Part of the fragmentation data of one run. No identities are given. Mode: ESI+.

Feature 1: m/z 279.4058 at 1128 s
Top	149.136, 219.163
Mid	201.131, 205.111
Low	167.054, 175.085, 221.148

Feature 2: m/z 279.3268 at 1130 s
Top	149.094, 219.131
High	205.190
Mid	201.135
Low	167.148, 203.116, 223.148, 261.180

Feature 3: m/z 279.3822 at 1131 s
Top	219.145
High	149.084, 205.140
Mid	201.096, 223.152
Low	167.105

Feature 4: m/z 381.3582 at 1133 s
Top	243.158, 261.194
High	197.194, 215.183, 225.167, 275.220
Mid	161.192, 173.152, 179.128, 181.145, 184.194, 187.205, 199.205, 201.146, 203.156, 233.204, 247.186, 279.141

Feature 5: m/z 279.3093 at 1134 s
Top	149.123, 219.130
High	205.133
Mid	201.050, 243.182
Low	242.898

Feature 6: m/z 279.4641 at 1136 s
Top	219.124
High	149.113
Mid	201.107, 205.202
Low	191.175, 204.876, 215.172, 223.092, 243.246

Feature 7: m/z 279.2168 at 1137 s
Top	149.118, 219.129
High	205.094
Mid	191.177, 201.094, 261.153
Low	171.211, 215.148, 221.992

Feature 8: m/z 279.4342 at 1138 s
Top	149.114, 219.101
High	205.156
Mid	191.054, 201.116
Low	168.179, 223.114, 233.179, 261.057, 276.179

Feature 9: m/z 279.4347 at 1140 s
Top	219.161
High	149.118, 201.156
Mid	205.126
Low	191.211

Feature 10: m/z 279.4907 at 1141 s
Top	149.111, 219.153
High	205.094
Mid	201.098
Low	233.023, 247.148

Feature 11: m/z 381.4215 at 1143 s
Top	215.187, 243.197
High	181.190, 197.147, 201.190, 261.163, 275.155
Mid	169.144, 171.204, 179.164, 187.139, 205.107, 217.210, 225.140, 233.141, 247.292, 279.275, 293.231

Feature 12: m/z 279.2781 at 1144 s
Top	149.126, 219.120
Mid	201.103, 205.143, 245.179
Low	173.148, 195.086, 223.118, 233.148

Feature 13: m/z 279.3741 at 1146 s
Top	149.102, 219.104
High	205.145
Mid	201.092
Low	167.054, 261.163

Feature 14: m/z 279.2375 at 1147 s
Top	149.081, 219.130
High	205.149
Mid	141.148, 175.117, 201.120, 223.192
Low	251.173, 260.148

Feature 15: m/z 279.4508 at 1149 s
Top	219.153
High	149.144, 205.154
Mid	201.118
Low	133.178, 166.961, 210.898, 220.128

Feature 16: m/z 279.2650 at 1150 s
Top	149.171, 219.116
High	205.115
Mid	167.166, 173.102, 201.086, 205.206, 223.173, 235.179, 243.179

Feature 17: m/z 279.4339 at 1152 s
Top	219.147
High	149.142, 205.115
Low	189.180, 201.106, 233.242, 243.161, 260.867, 261.213

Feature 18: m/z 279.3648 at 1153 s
Top	219.152
High	149.098, 205.144
Mid	201.035, 204.774
Low	165.117, 194.117, 197.111, 233.023, 243.213

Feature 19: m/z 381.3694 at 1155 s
Top	181.180, 215.242, 243.115, 261.133
High	163.177, 173.181, 187.176, 197.204, 199.168, 225.177, 275.159
Mid	165.137, 201.077, 205.154, 219.136, 233.183, 247.177, 293.150

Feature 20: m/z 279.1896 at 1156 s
Top	219.144
High	149.135, 205.127
Mid	201.049, 223.211, 236.273, 247.211
Low	197.117, 201.254, 215.107, 260.305

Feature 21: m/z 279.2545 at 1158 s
Top	149.125, 219.137
High	205.121
Mid	191.096, 201.166, 261.204
Low	223.023, 237.773, 243.148, 251.042

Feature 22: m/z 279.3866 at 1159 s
Top	219.163
High	149.130, 205.134
Mid	201.041, 204.817

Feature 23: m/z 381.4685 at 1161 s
Top	181.156, 197.155, 215.192, 243.185, 261.188
High	225.143, 275.226
Mid	159.155, 161.152, 165.169, 179.147, 187.126, 199.206, 201.189, 247.250, 279.221, 293.258, 363.264

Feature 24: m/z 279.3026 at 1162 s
Top	149.120, 219.177
High	205.162
Mid	201.123
Low	255.898, 261.171

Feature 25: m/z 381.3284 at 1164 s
Top	215.148, 243.152, 261.177
High	181.161, 197.169, 225.117, 275.214
Mid	145.150, 157.205, 161.148, 169.170, 171.198, 173.205, 187.183, 191.146, 199.221, 233.142, 279.196

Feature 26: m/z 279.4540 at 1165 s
Top	149.153, 219.137
Mid	191.148, 201.057, 205.223, 237.086, 243.242
Low	167.117, 173.055, 233.085, 261.304

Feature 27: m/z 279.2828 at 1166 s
Top	149.132, 219.082
High	205.070
Mid	201.110
Low	165.142, 223.196, 261.273

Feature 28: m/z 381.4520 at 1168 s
Top	215.147, 243.175, 261.180
High	181.147, 197.152, 225.181, 275.130
Mid	157.153, 161.114, 163.125, 169.189, 179.210, 193.169, 199.191, 201.152, 217.197, 279.205, 293.215

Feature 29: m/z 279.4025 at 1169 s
Top	149.120, 219.145
High	205.178
Mid	201.086
Low	93.117, 191.068, 215.117, 233.242

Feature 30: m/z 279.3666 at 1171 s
Top	219.124
High	149.111, 205.137
Mid	167.086, 201.177, 261.266
Low	173.117, 197.086, 209.148, 215.098, 223.105, 233.086, 236.023, 258.992

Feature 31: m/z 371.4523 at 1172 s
Top	147.171, 259.236
Mid	241.302, 320.836, 353.304, 355.169
Low	139.179, 177.179, 240.920, 246.242, 264.210, 302.336, 335.023, 356.214

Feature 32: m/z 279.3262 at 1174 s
Top	219.142
High	149.091
Mid	205.112
Low	167.087, 201.089, 215.149, 223.196, 233.148

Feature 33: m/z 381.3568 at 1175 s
Top	215.183, 243.187, 261.211
High	181.182, 187.222, 197.205, 225.165, 275.195
Mid	135.129, 149.180, 163.121, 173.144, 199.172, 205.166, 233.214, 247.212, 279.185, 293.180

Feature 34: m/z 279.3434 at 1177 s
Top	149.133, 219.119
Mid	201.153, 205.161, 237.037, 274.308
Low	137.180, 215.211, 233.148, 261.201

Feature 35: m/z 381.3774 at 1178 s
Top	215.210, 243.173, 261.170
High	197.157, 225.202, 275.246, 293.197
Mid	145.146, 149.093, 169.168, 173.154, 179.186, 181.199, 187.202, 199.137, 201.099, 203.133, 279.228

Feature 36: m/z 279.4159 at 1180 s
Top	219.147
High	149.152, 205.127
Mid	201.087
Low	167.089, 187.211, 215.139, 237.211, 243.286, 261.310

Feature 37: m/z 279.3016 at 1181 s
Top	149.124, 219.123
High	205.153
Mid	196.148, 201.136
Low	243.101, 261.271

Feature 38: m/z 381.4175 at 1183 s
Top	215.193, 243.164
High	197.224, 261.153
Mid	135.131, 163.205, 169.158, 171.174, 173.166, 181.162, 187.224, 199.207, 201.187, 225.199, 229.193, 275.227, 279.174, 363.266

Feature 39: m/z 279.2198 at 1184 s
Top	149.127, 219.123
High	205.114
Mid	173.148, 201.107, 215.204, 219.992, 223.247, 258.867
Low	167.148, 243.242

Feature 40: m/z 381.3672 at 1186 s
Top	243.168
High	181.182, 187.180, 197.200, 215.175, 225.169, 261.212
Mid	169.203, 173.186, 179.193, 201.206, 221.211, 233.224, 247.211, 275.209, 279.245, 293.218, 363.226

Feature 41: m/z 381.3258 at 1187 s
Top	215.196, 243.156, 261.196
High	181.154, 197.215, 201.203, 225.158, 275.141
Mid	135.142, 161.136, 169.202, 173.186, 179.179, 187.186, 199.173, 233.216, 247.185, 293.211

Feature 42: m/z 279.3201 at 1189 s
Top	149.111, 219.116
Mid	201.109, 205.169, 261.068
Low	159.117, 167.148

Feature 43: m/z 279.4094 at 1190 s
Top	219.158
High	149.152
Mid	201.114, 204.782, 205.172
Low	237.992, 243.063

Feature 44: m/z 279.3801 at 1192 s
Top	149.124, 219.152
High	205.119
Mid	201.113, 243.176, 261.219
Low	187.180, 223.162, 233.148

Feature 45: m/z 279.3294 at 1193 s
Top	149.100, 219.110
Mid	201.150, 205.136
Low	173.211, 197.211, 221.273, 223.046, 223.241, 233.211, 243.167

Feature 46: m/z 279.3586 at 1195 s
Top	149.118, 219.119
High	205.159
Mid	201.081
Low	220.023, 222.276, 223.170, 233.148, 234.179, 237.898, 261.117

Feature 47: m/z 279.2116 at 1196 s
Top	149.137, 219.171
High	205.104
Mid	201.065
Low	145.179, 167.055, 191.054, 215.125, 233.157, 243.178

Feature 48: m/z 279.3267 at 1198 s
Top	219.142
High	149.114, 205.087
Mid	148.849, 197.054, 201.055

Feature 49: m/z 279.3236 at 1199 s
Top	149.128, 219.161
High	205.114
Mid	201.068, 251.095
Low	161.148, 187.179, 191.117, 223.201, 225.117, 233.086, 255.915

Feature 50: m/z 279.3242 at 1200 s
Top	219.120
High	149.095
Mid	201.105, 204.893, 205.146, 243.126, 261.194
Low	237.242

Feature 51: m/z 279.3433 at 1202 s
Top	149.117, 219.145
High	205.170
Mid	191.097, 201.177, 203.117
Low	221.116, 222.179, 227.242, 233.117, 261.211

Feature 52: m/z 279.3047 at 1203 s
Top	149.114, 219.124
High	205.139
Mid	201.141
Low	167.117, 223.178, 243.304, 251.274, 261.117

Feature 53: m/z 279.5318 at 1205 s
Top	219.094
High	149.114
Mid	201.126, 204.796, 205.139, 215.061, 221.242, 243.136
Low	173.117, 197.211, 223.179, 247.148, 263.194

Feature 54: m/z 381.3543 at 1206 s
Top	215.186, 243.193
High	179.106, 197.204, 201.199, 225.143, 261.199, 275.248
Mid	173.204, 187.200, 191.141, 199.185, 205.211, 217.195, 233.201, 247.174, 257.148, 293.138

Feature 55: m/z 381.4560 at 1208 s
Top	215.166, 225.171, 243.187, 261.174
High	197.173, 201.181, 275.238, 293.232
Mid	163.167, 169.207, 173.164, 181.195, 187.197, 189.089, 199.180, 217.194, 233.152, 247.163

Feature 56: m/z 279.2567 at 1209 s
Top	149.087, 219.127
High	205.122
Mid	163.179, 201.234

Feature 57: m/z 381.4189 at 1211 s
Top	243.161, 261.183
High	197.152, 215.192, 225.160, 275.227
Mid	137.143, 149.114, 166.132, 169.186, 171.166, 173.203, 179.187, 187.183, 205.242, 247.281, 279.113, 293.187

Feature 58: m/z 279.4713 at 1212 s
Top	219.127
High	149.109, 205.127
Mid	201.143
Low	143.179, 159.148, 247.242

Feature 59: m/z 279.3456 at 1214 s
Top	219.123
High	149.148
Mid	201.140, 205.185
Low	204.212

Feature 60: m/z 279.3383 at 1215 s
Top	219.118
High	149.085, 205.196
Mid	191.086, 201.131, 261.209
Low	153.117, 173.132, 206.179, 223.086, 233.086, 262.218

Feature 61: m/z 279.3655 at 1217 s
Top	149.142, 219.124
High	205.138
Mid	166.055, 201.106
Low	163.148, 165.179, 177.211

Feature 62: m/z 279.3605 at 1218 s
Top	149.110, 219.091
High	205.127
Mid	201.111, 204.776, 219.268, 261.179
Low	190.214, 202.179, 214.961, 243.085, 255.930

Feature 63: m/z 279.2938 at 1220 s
Top	219.130
High	149.120, 205.153
Mid	201.098
Low	175.148, 195.086, 218.148, 261.257

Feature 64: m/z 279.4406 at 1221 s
Top	219.127
High	149.117, 205.130
Mid	201.164
Low	150.024, 207.211, 235.180, 237.242

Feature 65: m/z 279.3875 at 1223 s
Top	149.142, 219.115
Mid	191.108, 201.151, 205.098
Low	167.075, 215.179, 223.211, 261.148

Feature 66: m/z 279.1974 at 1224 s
Top	149.116, 219.132
High	205.147
Mid	201.118, 223.055, 243.187
Low	167.210, 220.211, 261.305, 273.795

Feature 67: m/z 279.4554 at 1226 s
Top	219.135
High	149.080, 205.137
Mid	201.106, 261.285
Low	166.898, 191.089, 201.242, 204.180, 223.085, 233.210

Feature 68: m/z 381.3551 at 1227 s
Top	215.172, 243.152, 261.180
High	181.140, 197.170, 201.166, 225.146
Mid	133.172, 161.187, 169.220, 179.149, 199.247, 205.143, 219.154, 233.140, 275.199, 279.163, 293.259

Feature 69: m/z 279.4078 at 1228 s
Top	149.138, 219.146
High	205.175
Mid	201.023, 204.904, 215.170
Low	171.117, 189.117, 255.804

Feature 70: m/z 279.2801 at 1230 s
Top	219.168
High	149.096, 205.140
Mid	201.028, 223.073
Low	184.180, 217.212, 225.179, 232.055, 233.191, 251.211

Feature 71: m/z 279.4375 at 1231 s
Top	219.130
High	149.111
Mid	201.063, 205.014
Low	137.180, 205.158, 233.242, 237.271, 261.171

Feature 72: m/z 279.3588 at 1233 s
Top	219.146
High	149.177, 205.139
Mid	201.154
Low	167.179, 191.210, 237.210, 243.043

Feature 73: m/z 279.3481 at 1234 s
Top	149.115, 219.111
High	205.146
Mid	138.148, 201.130, 221.179, 256.023
Low	173.148, 177.211, 220.023, 223.121, 239.117, 261.055

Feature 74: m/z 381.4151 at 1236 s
Top	243.163, 261.196
High	197.186, 215.160, 225.174
Mid	155.148, 163.201, 169.200, 179.186, 181.138, 187.184, 205.134, 217.167, 219.151, 233.192, 275.146, 279.151, 293.170

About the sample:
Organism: Chlosyne lacinia
Preparation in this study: Freeze-dried samples extracted with MeOH:H2O 7:3 with hydrocortisone internal standard; C18 column, water/acetonitrile with 0.1% formic acid gradient; Bruker amaZon SL ion trap, positive mode.
Material: pupae
Extract: methanol:water 7:3
Method: positive mode, ion trap
Data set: C.lacinia e T. diversifolia
Tags: LC-MS, Chlosyne lacinia, Tithonia diversifolia
